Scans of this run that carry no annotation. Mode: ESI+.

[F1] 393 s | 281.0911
84.960;18
102.970;2
189.055;3
199.039;41
217.049;100
235.060;10
240.065;13

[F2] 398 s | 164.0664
82.014;18
100.024;100
105.033;9
115.087;24
118.035;35
121.958;5
123.040;17
123.955;2
131.002;4
132.049;4
141.051;8
149.012;11

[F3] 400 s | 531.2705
339.161;3
373.167;26
391.176;11
393.184;4
396.184;3
409.166;4
411.183;18
412.200;3
413.198;23
429.193;100
431.209;17
447.204;24
448.207;3
449.201;9
465.214;3
466.218;5
467.211;8

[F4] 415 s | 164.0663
82.014;19
100.024;100
105.033;8
115.087;13
118.035;33
121.958;4
123.040;16
131.001;2
132.050;3
141.051;7
149.012;6

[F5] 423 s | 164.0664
82.014;18
100.024;100
105.033;9
115.087;15
118.035;34
121.958;3
123.040;17
131.001;3
132.050;2
141.051;7
149.012;7

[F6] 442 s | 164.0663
82.014;19
100.024;100
105.034;10
106.037;2
115.087;9
118.035;35
121.957;2
123.040;18
141.051;5
149.012;4

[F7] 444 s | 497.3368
264.157;2
318.277;10
358.273;2
433.339;100
455.313;97
456.316;62
497.341;28

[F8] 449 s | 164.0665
82.014;21
100.024;100
105.034;13
106.037;2
115.086;10
118.035;32
121.958;3
123.040;18
141.051;7
149.012;4

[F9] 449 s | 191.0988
64.936;2
67.935;3
76.896;3
90.873;3
102.033;3
105.963;100
108.904;6
121.102;4
123.974;3
126.972;5
128.019;18
135.117;7
140.951;13
141.959;4
149.023;15
149.953;33
150.027;4
167.963;21

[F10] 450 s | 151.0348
69.994;2
77.999;6
78.999;10
87.004;26
88.004;79
96.009;5
96.021;2
97.009;54
99.013;6
100.024;12
106.015;5
108.056;19
110.020;12
111.020;100
113.071;20
113.964;15
115.964;26
118.035;5
119.063;62
120.025;9
128.019;10
131.072;4
131.974;7
133.975;14
138.980;13

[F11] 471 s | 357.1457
109.101;19
113.071;48
122.896;24
142.015;20
239.885;25
251.866;44
269.876;25
292.912;77
302.936;27
309.901;24
310.899;37
357.147;100

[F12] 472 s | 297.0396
113.071;75
170.025;3
171.021;50
187.016;35
189.032;27
201.072;25
205.027;8
212.048;8
215.011;100
224.088;4
228.020;40
228.042;4
229.026;4
229.998;3
230.035;6
232.025;4
233.022;47
246.030;4
251.036;4
256.014;2
256.037;12
256.263;4
274.024;17

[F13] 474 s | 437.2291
170.995;7
173.011;8
174.990;5
185.011;12
187.026;6
189.006;26
201.042;4
203.021;18
213.041;6
215.057;84
243.052;10
256.084;4
257.068;13
271.084;100
275.080;6
283.083;5
284.091;15
285.099;11
289.094;32
297.100;9
298.107;5
299.115;25
312.110;9
355.180;10
372.191;10
373.188;68
391.197;5
396.203;10

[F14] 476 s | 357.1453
80.948;16
97.095;16
107.119;17
113.071;100
172.205;19
244.892;19
251.865;30
283.816;18
292.914;25
309.898;22
315.229;29
357.148;71

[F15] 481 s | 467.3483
56.975;3
98.984;4
109.092;3
115.853;3
155.010;13
190.776;3
267.124;6
357.148;19
385.179;7
467.349;100

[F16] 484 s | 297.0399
80.948;3
85.076;3
113.071;72
170.025;3
171.021;48
186.009;3
187.016;30
189.032;25
201.072;11
205.027;10
212.048;8
215.011;100
228.020;29
229.027;4
230.035;4
233.022;47
251.035;4
256.038;15
256.263;6
274.025;12

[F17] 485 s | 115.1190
56.050;13
58.065;100
87.092;65

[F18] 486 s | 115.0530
56.050;13
58.065;100
87.092;65

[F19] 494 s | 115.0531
56.050;13
58.065;100
87.092;63

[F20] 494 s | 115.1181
56.050;13
58.065;100
87.092;65

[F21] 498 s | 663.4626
58.012;5
152.185;6
206.102;6
226.840;6
323.196;41
368.974;6
439.220;13
441.295;6
607.367;7
663.465;100

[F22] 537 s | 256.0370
81.955;5
105.021;5
113.071;100
120.987;7
154.132;7
171.022;99
187.017;69
189.032;78
205.028;7
212.047;10
214.109;12
215.011;59
231.927;6
233.022;33
243.037;8
256.038;9

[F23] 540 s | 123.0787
54.034;2
81.045;8
82.052;100
83.060;3
95.060;3
123.079;6

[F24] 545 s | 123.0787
81.045;6
82.053;100
123.080;8

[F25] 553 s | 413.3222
56.084;1
90.977;2
195.922;1
238.165;2
257.270;1
292.897;1
337.115;1
371.162;18
372.165;16
413.324;100

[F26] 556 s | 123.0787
81.045;5
82.053;100
123.080;5

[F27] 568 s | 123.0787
81.045;6
82.053;100
95.060;3
123.079;6

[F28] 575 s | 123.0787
54.034;2
81.045;8
82.053;100
83.060;2
95.060;3
123.079;5

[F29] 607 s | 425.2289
80.059;6
92.882;8
162.118;8
248.854;8
357.145;28
425.230;100

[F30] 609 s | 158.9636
90.977;100
117.092;2
118.040;3
132.056;3

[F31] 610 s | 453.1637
112.127;7
187.186;7
265.330;7
300.231;7
371.161;100
385.178;80
411.213;15

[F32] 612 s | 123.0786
54.034;3
81.045;9
82.053;100
83.060;3
95.060;3
123.075;3
123.079;4

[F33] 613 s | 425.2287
60.022;7
242.851;10
343.131;14
357.147;44
386.126;9
425.230;100

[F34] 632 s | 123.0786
81.045;6
82.053;100
123.079;4

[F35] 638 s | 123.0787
81.045;4
82.052;100
123.079;5

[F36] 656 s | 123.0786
54.034;2
81.045;5
82.053;100
95.061;2
123.080;5

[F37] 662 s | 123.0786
54.034;2
81.045;4
82.052;100
95.060;2
123.080;5

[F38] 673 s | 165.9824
83.024;4
83.060;3
83.930;2
122.071;3
123.066;3
124.051;3
124.087;25
142.967;100
148.087;2
165.983;19

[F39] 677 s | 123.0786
81.045;5
82.053;100
95.060;2
123.079;5

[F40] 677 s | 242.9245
57.070;3
71.085;3
76.080;3
106.951;51
130.159;4
142.159;4
161.082;37
179.092;8
202.109;100
220.119;25

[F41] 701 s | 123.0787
54.034;4
81.045;14
82.053;100
83.060;3
95.060;5
123.075;7

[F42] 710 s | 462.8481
90.977;100
106.950;25
122.925;90
158.964;51
216.968;7
226.951;10
271.921;6
297.876;6

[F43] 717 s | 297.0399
85.076;3
113.071;69
171.021;53
186.008;2
187.016;36
189.032;26
205.027;8
212.048;9
215.011;100
228.019;26
228.042;2
229.027;3
230.035;4
233.021;45
251.035;3
256.037;14
274.024;13

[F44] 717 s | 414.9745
90.977;48
99.056;3
113.071;100
114.078;2
115.086;5
137.068;26
158.964;4
171.022;3
187.016;69
204.019;3
205.027;26
215.011;52
228.043;10
233.022;29
256.038;9
287.949;25
301.928;8
301.961;4
315.944;9
331.939;8
345.954;23
359.934;43
363.965;82

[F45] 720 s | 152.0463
69.993;6
78.998;16
88.003;100
89.001;7
91.008;10
100.013;24
111.019;94
112.017;7
115.963;42
116.971;2
117.958;3
133.973;8
138.979;12

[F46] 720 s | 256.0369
85.076;3
113.071;67
170.025;6
171.021;100
173.001;3
187.016;56
189.032;52
205.027;13
212.048;10
215.011;54
228.042;2
233.022;29
256.037;3

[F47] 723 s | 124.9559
60.958;41
72.009;15
81.014;100
83.060;9
90.020;77
99.025;4
101.025;4
102.022;10
104.030;3
120.033;4

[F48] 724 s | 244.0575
84.960;2
88.953;25
106.963;5
114.956;37
116.952;6
116.972;3
128.959;4
132.967;26
133.974;2
134.962;3
160.949;6
162.974;4
175.036;2
178.960;100
179.962;9
179.980;5
180.955;18
180.984;6
193.047;5
196.970;12
201.975;19
202.074;2
203.031;18
203.069;6
221.042;52
239.053;5
244.058;4

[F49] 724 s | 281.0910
84.960;19
102.970;3
189.054;3
199.039;45
217.049;100
235.060;10
240.065;11

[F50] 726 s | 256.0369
85.076;4
113.071;72
170.025;34
171.021;100
173.001;3
186.020;4
187.016;63
188.035;8
189.032;62
191.011;2
205.027;15
212.048;9
214.013;8
214.974;3
215.011;62
228.042;2
232.025;9
233.022;31
256.038;6

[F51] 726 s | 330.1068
90.977;17
113.071;32
161.970;15
170.025;17
171.020;30
187.016;22
189.032;23
214.973;8
215.011;46
225.881;25
226.878;57
233.022;33
234.040;100
236.897;9
237.893;28
237.912;12
243.892;25
244.888;53
247.878;9
252.050;23
264.873;23
265.885;47
266.872;92
282.848;8
282.883;8
283.886;38
284.846;37
284.884;87

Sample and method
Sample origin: Hylobates lar
Mass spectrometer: Q Exactive
Study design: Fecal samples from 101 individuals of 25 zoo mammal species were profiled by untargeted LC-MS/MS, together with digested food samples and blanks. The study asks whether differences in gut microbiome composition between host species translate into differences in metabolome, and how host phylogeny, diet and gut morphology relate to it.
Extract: 50% methanol
Material: feces
Method: LC-MS/MS, Q Exactive, DDA
Project: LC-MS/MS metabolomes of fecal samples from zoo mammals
